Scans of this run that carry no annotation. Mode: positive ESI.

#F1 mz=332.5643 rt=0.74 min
{123.0585, 485}  {136.0612, 369}  {149.0303, 110}  {149.0597, 999}  {150.0654, 161}  {157.0617, 104}  {165.0577, 101}  {232.0834, 132}  {285.8943, 107}  {299.0633, 95}

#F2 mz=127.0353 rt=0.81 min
{81.0326, 81}  {84.9594, 999}  {102.9710, 85}  {108.0454, 73}  {109.0300, 96}  {125.0225, 96}

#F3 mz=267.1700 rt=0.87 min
{122.1027, 65}  {137.0594, 428}  {138.0629, 75}  {140.9855, 97}  {149.8492, 139}  {179.0712, 104}  {207.0222, 70}  {216.0530, 75}  {250.1467, 410}  {267.1733, 999}

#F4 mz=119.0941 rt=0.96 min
{96.9944, 814}  {100.1122, 888}  {116.0161, 999}

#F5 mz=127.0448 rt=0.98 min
{82.0373, 100}  {84.0462, 95}  {84.9589, 999}  {96.0199, 165}  {102.9697, 452}  {103.9724, 109}  {108.0450, 256}  {113.0363, 109}  {120.9831, 187}  {124.0334, 165}

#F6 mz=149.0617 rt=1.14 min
{102.0573, 51}  {105.0296, 129}  {106.0513, 69}  {122.0214, 54}  {130.0122, 69}  {130.0835, 48}  {132.0024, 66}  {135.0301, 84}  {138.0242, 147}  {149.0613, 999}

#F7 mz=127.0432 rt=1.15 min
{82.0715, 74}  {84.9597, 181}  {102.9686, 91}  {120.9756, 80}  {127.0397, 999}

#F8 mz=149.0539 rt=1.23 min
{84.9620, 419}  {86.0688, 435}  {105.0351, 999}  {113.9610, 338}  {116.0015, 354}  {131.9993, 580}  {132.1035, 290}  {137.0096, 548}  {138.0365, 387}  {147.0300, 467}

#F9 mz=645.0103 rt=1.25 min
{270.9494, 500}  {337.1023, 677}  {361.1637, 483}  {370.8460, 419}  {395.9207, 387}  {434.4281, 483}  {471.3919, 451}  {508.5248, 677}  {622.0366, 387}  {645.0172, 999}

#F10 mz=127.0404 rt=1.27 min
{82.0679, 31}  {84.9608, 298}  {100.0249, 47}  {102.9706, 28}  {108.0458, 31}  {109.0271, 29}  {110.0768, 29}  {120.9575, 41}  {120.9830, 38}  {127.0395, 999}

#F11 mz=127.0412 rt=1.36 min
{80.9991, 52}  {84.9598, 506}  {85.9648, 130}  {127.0388, 999}

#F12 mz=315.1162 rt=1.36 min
{105.0337, 105}  {139.0045, 52}  {148.9498, 55}  {149.0599, 999}  {150.0628, 159}  {193.0986, 61}  {195.9869, 48}  {224.9610, 52}  {242.1058, 46}  {250.1534, 53}

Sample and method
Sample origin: Homo sapiens
Acquired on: impact
Study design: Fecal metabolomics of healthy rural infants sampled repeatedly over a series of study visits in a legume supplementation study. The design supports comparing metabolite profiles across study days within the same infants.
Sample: material: feces; method: C18 reverse phase, ESI positive, Maxis Impact HD; time: day 2; clinical group: healthy; extract: ethanol-water (9:1)
Project: Malawi Legume Study
MassIVE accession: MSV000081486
